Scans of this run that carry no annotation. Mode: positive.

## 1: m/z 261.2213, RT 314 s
93.0703 100
121.1014 99
135.1168 87
107.0858 86
81.0704 76
261.2210 74
95.0859 73
149.1323 66
243.2106 62
163.1481 50
79.0547 47
67.0548 45
109.1015 39
161.1325 33
147.1167 32
173.1326 30
133.1012 30
145.1012 29
105.0702 28
131.0856 27
119.0857 26
159.1167 24
187.1480 22
91.0545 21
69.0705 20
83.0859 17
55.0549 15
177.1634 14

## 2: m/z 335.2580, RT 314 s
81.0704 100
95.0859 92
67.0548 77
109.1015 59
121.1014 54
135.1169 49
107.0859 48
93.0705 44
149.1323 35
57.0342 31
147.1168 24
335.2573 23
69.0704 21
83.0860 21
133.1017 21
119.0858 21
131.0854 20
105.0702 20
161.1327 20
123.1168 18
261.2211 18
79.0550 18
91.0547 12
55.0549 12
145.1010 11
163.1478 8
243.2113 8
159.1168 7

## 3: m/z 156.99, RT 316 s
115.9642 100
125.0025 48
106.9922 41
74.9380 30
133.9745 18
97.0079 15
92.9484 10
78.9975 8

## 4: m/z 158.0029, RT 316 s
125.0026 100
106.9922 87
115.9642 35
97.0079 30
117.9596 17
78.9975 17
74.9380 14
128.9508 9
55.9351 8
133.9746 6
76.9334 5
135.9453 5
102.0916 5
92.9484 4

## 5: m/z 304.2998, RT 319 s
91.0546 100
304.2995 68
212.2371 61
58.0658 35
92.0580 5

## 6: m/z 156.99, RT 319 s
115.9643 100
125.0026 42
106.9922 37
74.9381 32
133.9746 18
97.0080 14
92.9485 10
78.9975 7

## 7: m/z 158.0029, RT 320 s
125.0026 100
106.9922 87
115.9643 38
97.0080 32
78.9975 18
117.9597 17
74.9381 12
128.9508 9
55.9351 8
133.9746 6
76.9335 6
135.9454 5
102.0917 5
92.9485 5

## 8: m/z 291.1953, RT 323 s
249.1849 100
119.0856 50
147.0806 50
91.0544 47
81.0704 43
97.1016 41
131.0857 38
55.0549 36
67.0548 33
93.0702 31
107.0857 31
145.1010 30
105.0701 29
79.0546 27
125.0963 25
83.0860 24
117.0701 19
109.1014 12
65.9590 10
69.0705 9
95.0857 9
143.0856 8
65.9559 7
159.1157 7
273.1853 7
161.0962 6
85.0655 6
107.0489 6

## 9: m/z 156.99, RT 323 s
115.9643 100
125.0026 44
106.9922 38
74.9381 30
133.9747 17
97.0080 14
92.9485 10
78.9975 8

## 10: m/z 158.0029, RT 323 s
125.0026 100
106.9922 92
115.9642 42
97.0079 32
117.9596 19
78.9975 18
74.9381 16
128.9508 9
133.9747 8
55.9351 7
76.9335 6
92.9485 6
102.0916 5
135.9453 4

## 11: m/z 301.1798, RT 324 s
151.0389 100
301.1797 47
191.0702 22
93.0703 10
107.0860 10
135.1168 9
223.1120 8
177.0910 8
104.0709 7
201.0912 6
177.0550 5
79.0547 5
81.0705 5
163.0755 5
193.0854 5
175.0754 4
265.1588 4
152.0421 4

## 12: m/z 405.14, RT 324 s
115.9644 100
133.9748 22
145.0157 17
155.9956 10
213.9320 9
155.0360 9
143.0000 8
128.0005 6
131.0001 6
173.0470 6
211.0988 5
113.9635 5
140.0002 4
161.0109 4

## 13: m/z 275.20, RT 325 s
133.1012 100
275.2003 91
105.0701 78
147.1167 72
119.0857 65
91.0546 36
81.0704 35
95.0859 31
107.0857 29
145.1011 28
93.0702 25
159.1166 25
67.0548 23
121.1013 21
69.0705 19
161.1323 18
131.0856 17
55.0549 17
83.0860 14
79.0546 14
257.1897 12
149.0961 12
117.0697 12
109.1014 11
173.1323 9
157.1011 9
135.1166 9
171.1161 8

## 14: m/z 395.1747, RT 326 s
98.0967 100
311.1167 50
182.1539 16
65.0640 5

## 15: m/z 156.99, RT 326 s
115.9642 100
125.0026 34
74.9380 32
106.9922 30
133.9746 17
97.0079 10
92.9484 10
78.9975 6

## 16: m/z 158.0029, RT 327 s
125.0026 100
106.9922 91
115.9642 48
97.0079 32
117.9596 21
74.9381 18
78.9975 18
133.9747 8
128.9508 8
55.9351 7
76.9335 7
92.9484 6
102.0916 5

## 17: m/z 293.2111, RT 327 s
219.1743 100
81.0704 69
95.0861 49
93.0703 39
121.1009 38
107.0859 37
79.0548 37
109.0653 36
105.0702 35
119.0858 34
67.0548 32
133.1015 30
131.0854 26
55.0549 25
95.0493 24
293.2109 23
69.0704 22
109.1015 22
91.0546 21
123.0806 21
145.1012 21
275.2001 20
147.1168 20
57.0341 19
117.0702 18
135.1171 18
149.0961 16
83.0860 16

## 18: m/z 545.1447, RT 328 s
459.1071 100
487.1023 59
471.1072 40
427.0805 28
445.0910 28
470.0970 21
460.1119 21
429.0995 20
456.0823 18
441.0977 14
428.0865 13
444.0844 11
472.0708 11
545.1442 10
414.0710 9
488.1028 9
455.0746 7
415.0801 7
502.1231 5

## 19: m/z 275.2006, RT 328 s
133.1012 100
275.2002 77
105.0702 65
119.0855 63
147.1169 61
91.0546 45
81.0704 42
107.0857 33
95.0858 27
145.1011 26
93.0702 26
67.0548 24
69.0705 23
131.0854 22
121.1013 20
79.0547 19
161.1324 18
55.0549 18
159.1167 17
109.1014 17
109.0648 14
149.0960 14
117.0699 12
83.0859 12
57.0340 12
173.1324 11
219.1741 10
157.1009 6

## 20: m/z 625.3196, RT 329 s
463.2664 100
445.2533 36
203.0527 22
464.2668 10
177.8362 4

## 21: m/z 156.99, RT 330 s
115.9642 100
74.9381 32
125.0026 32
106.9922 28
133.9746 17
97.0079 10
92.9485 9
78.9975 5

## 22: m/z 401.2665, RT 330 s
369.2396 100
281.2467 43
401.2660 26
285.1824 11
282.2504 7
259.1672 6
370.2429 5

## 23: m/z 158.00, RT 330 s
125.0026 100
106.9922 94
115.9642 46
97.0079 34
117.9596 22
78.9975 18
74.9381 17
133.9745 8
128.9508 8
76.9335 7
55.9351 7
92.9484 6
102.0916 5
135.9700 4

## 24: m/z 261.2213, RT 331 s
121.1013 100
175.1479 94
107.0857 85
135.1169 83
95.0858 83
203.1796 76
93.0703 73
147.1167 68
109.1015 64
243.2105 64
81.0703 60
119.0856 53
173.1325 52
187.1482 51
133.1013 49
105.0701 44
161.1323 43
261.2206 38
159.1164 38
145.1013 36
201.1637 31
149.1320 23
69.0703 23
123.1169 20
163.1479 20
71.0496 20
83.0859 19
192.9621 19

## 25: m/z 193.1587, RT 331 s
109.0650 100
135.1168 91
193.1587 81
175.1479 67
107.0858 47
93.0703 43
119.0857 39
133.1012 38
123.1169 32
95.0496 32
95.0859 29
109.1014 28
64.0174 26
69.0705 25
71.0497 25
137.0961 24
81.0704 22
85.0653 18
121.1012 13
123.0807 13
107.9603 12
149.1322 12
135.0441 11
105.0705 11
151.1116 10
97.1015 9
111.0808 8
147.1167 8

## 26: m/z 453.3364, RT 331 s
161.1324 100
135.1168 38
121.1013 36
119.0857 30
107.0859 30
95.0859 28
109.1015 25
133.1012 24
147.1170 23
435.3258 22
81.0703 20
175.1485 19
173.1325 19
407.3296 19
255.2100 18
187.1482 18
213.1635 18
93.0704 18
229.1953 17
253.1950 16
239.1792 16
159.1166 15
123.1170 15
149.1326 14
267.2105 14
201.1635 13
299.2012 13
185.1324 12

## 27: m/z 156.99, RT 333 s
115.9642 100
125.0025 33
74.9380 32
106.9922 30
133.9746 17
97.0078 12
92.9484 10
78.9975 6

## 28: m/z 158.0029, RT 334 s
125.0026 100
106.9922 90
115.9642 52
97.0079 32
117.9596 26
74.9380 20
78.9975 17
76.9335 9
133.9746 9
128.9508 8
55.9351 7
92.9484 6
102.0917 6
135.9699 5

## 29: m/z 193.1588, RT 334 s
193.1587 100
109.0649 82
135.1168 76
175.1481 59
107.0860 53
119.0857 49
133.1010 39
107.9601 38
135.0442 33
81.0702 31
93.0702 30
109.1015 28
95.0494 27
137.0957 25
95.0858 23
69.0704 22
123.1168 21
97.1013 18
71.0497 11
85.0652 11
147.1168 10
151.1115 9
83.0860 9
55.0548 8
121.1010 8
149.1322 8
123.0801 8
105.0701 7

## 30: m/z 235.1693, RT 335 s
235.1690 100
179.1065 45
57.0705 30
180.1099 3

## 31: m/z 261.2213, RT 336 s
203.1795 100
243.2105 99
121.1014 99
107.0858 95
147.1168 92
109.1015 88
135.1169 79
95.0859 73
93.0703 73
187.1481 68
133.1012 67
81.0703 57
159.1170 56
161.1323 55
149.1323 49
173.1326 47
69.0705 46
119.0858 44
105.0703 41
145.1012 41
111.1172 41
201.1635 41
261.2210 34
163.1479 25
79.0548 24
131.0858 23
67.0549 23
85.0651 20

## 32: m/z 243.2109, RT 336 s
243.2107 100
187.1482 44
173.1326 28
159.1170 27
201.1638 26
145.1013 24
147.1169 19
95.0860 15
121.1014 13
133.1013 13
107.0859 13
161.1324 13
135.1169 13
109.1015 12
131.0856 11
119.0857 11
105.0702 10
81.0704 9
149.1325 7
93.0702 7
210.8836 7
116.9722 6
233.9003 6
69.0704 6
238.8787 6
115.9642 4
200.1560 4
123.1169 4

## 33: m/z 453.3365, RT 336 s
161.1325 100
135.1169 44
121.1014 41
107.0858 39
95.0860 29
119.0858 28
109.1014 25
147.1168 24
133.1012 23
229.1951 23
173.1323 22
407.3325 21
253.1952 21
159.1169 21
267.2107 21
435.3261 20
213.1632 19
81.0704 18
149.1327 18
93.0703 17
145.1011 17
255.2111 17
199.1475 16
163.1483 16
187.1484 15
123.1168 15
239.1780 14
175.1481 13

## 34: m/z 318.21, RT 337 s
285.1823 100
286.1855 27
80.0238 19
165.0886 12
148.0856 5

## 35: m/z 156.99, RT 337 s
115.9643 100
74.9381 31
125.0027 31
106.9923 27
133.9747 19
97.0080 10
92.9485 10
78.9975 6

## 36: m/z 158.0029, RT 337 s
125.0026 100
106.9922 90
115.9642 53
97.0079 32
117.9596 25
74.9381 21
78.9975 17
133.9746 9
76.9335 9
128.9508 8
55.9351 7
102.0916 6
92.9484 6

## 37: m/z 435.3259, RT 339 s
95.0858 100
161.1324 76
81.0704 67
121.1014 61
107.0855 59
175.1484 58
135.1168 58
133.1008 50
109.1016 46
147.1163 46
119.0856 45
149.1319 39
435.3234 34
187.1484 34
173.1329 33
93.0702 33
189.1643 32
213.1633 32
199.1480 31
137.1326 28
159.1169 26
123.1167 26
215.1796 25
253.1948 24
239.1794 23
105.0703 23
145.1014 23
389.3195 23

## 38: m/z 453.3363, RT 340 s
161.1323 100
135.1168 41
107.0858 30
95.0859 30
121.1013 29
119.0856 26
109.1015 24
147.1168 21
133.1011 21
435.3249 19
255.2103 19
187.1480 19
175.1480 18
407.3305 18
253.1949 18
173.1323 18
159.1167 17
81.0703 17
229.1949 17
93.0702 16
199.1477 15
123.1172 15
267.2105 15
239.1794 14
149.1322 14
145.1012 14
313.2162 13
213.1634 13

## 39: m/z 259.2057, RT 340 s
201.1636 100
159.1167 50
173.1324 39
259.2057 37
145.1012 35
95.0858 35
133.1014 29
119.0856 25
109.1014 24
241.1945 23
147.1166 23
105.0702 22
185.1320 21
199.1477 21
121.1012 19
107.0859 19
157.1008 19
171.1160 18
81.0703 17
131.0855 17
93.0703 16
213.1637 13
161.1320 12
143.0855 11
175.1485 10
69.0704 9
225.8860 9
187.1481 9

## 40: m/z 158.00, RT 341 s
125.0027 100
106.9923 88
115.9643 63
97.0080 32
117.9597 31
74.9381 25
78.9976 17
133.9747 11
76.9335 10
128.9509 7
92.9485 7
102.0918 6
55.9351 6
135.9701 5

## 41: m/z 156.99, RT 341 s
115.9643 100
74.9381 31
125.0026 27
106.9922 25
133.9747 17
92.9485 10
97.0080 9
78.9975 5

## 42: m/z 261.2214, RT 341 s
203.1793 100
121.1013 94
95.0859 88
81.0704 84
147.1168 79
107.0859 74
135.1168 73
243.2104 65
93.0702 59
187.1480 58
69.0705 52
161.1325 50
109.1014 47
173.1324 46
133.1013 44
159.1168 42
119.0856 40
145.1011 40
105.0702 37
261.2213 37
149.1326 36
97.1016 32
201.1638 28
83.0860 23
99.0807 23
67.0548 23
163.1477 20
123.1170 20

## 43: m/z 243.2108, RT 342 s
243.2108 100
187.1482 49
173.1326 47
159.1170 29
201.1639 23
161.1326 22
121.1015 20
147.1169 19
81.0704 18
145.1014 18
95.0860 18
109.1014 16
119.0858 15
135.1169 15
107.0858 14
133.1013 13
131.0860 11
149.1323 9
105.0702 9
210.8838 9
83.0861 9
233.8998 8
69.0704 7
123.1170 7
93.0703 7
238.8788 7
115.9641 6
174.1370 6

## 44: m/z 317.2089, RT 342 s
217.1198 100
317.2084 21
63.9373 19
218.1230 7

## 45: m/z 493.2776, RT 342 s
391.2091 100
392.2126 13
409.2196 5

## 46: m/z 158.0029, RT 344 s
125.0026 100
106.9922 90
115.9643 57
97.0080 31
117.9597 26
74.9381 22
78.9975 17
133.9747 10
76.9335 9
92.9485 7
128.9508 7
102.0917 6
55.9351 6
135.9700 5

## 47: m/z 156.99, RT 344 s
115.9643 100
74.9381 31
125.0026 25
106.9922 23
133.9747 17
92.9485 10
97.0080 8
78.9975 4

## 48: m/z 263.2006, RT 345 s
123.0806 100
95.0859 82
107.0858 23
121.1014 22
137.0961 21
81.0704 13
187.1480 13
93.0703 10
125.0964 7
109.0652 7
109.1017 7
133.1015 6
151.1120 6
105.0702 6
67.0548 5
227.1788 5
71.0497 5
263.2015 5
131.0860 5
124.0842 4
149.0967 4

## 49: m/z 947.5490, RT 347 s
619.4539 100
349.2346 33
293.2082 32
620.4557 21
351.0833 21
947.5419 9
637.4620 5
783.4869 4
619.3604 4
327.2517 4

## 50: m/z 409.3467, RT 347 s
203.1794 100
95.0859 87
177.1637 81
149.1324 76
121.1014 68
107.0858 67
175.1482 60
109.1014 57
205.1585 55
163.1481 48
81.0704 41
189.1637 40
133.1012 37
147.1169 35
135.1168 33
187.1478 32
119.0856 30
93.0703 26
105.0703 26
161.1324 24
201.1634 20
145.1012 18
163.1118 18
191.1791 17
123.1169 17
159.1169 14
409.3465 13
69.0705 12

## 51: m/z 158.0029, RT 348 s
125.0027 100
106.9923 88
115.9643 66
117.9597 33
97.0080 29
74.9381 26
78.9976 18
133.9747 12
76.9335 11
92.9485 8
102.0917 7
128.9508 7
55.9351 6
135.9702 5

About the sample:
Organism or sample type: Euphorbiaceae
Mass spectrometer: Q-Exactive Plus
Preparation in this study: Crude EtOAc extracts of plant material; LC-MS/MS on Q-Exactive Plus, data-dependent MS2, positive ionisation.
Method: Q-Exactive Plus, ddMS2, positive mode
Material: plant crude extract
Setting: New Caledonia
Extract: ethyl acetate
Title: New Caledonian Euphorbiaceae part2
MassIVE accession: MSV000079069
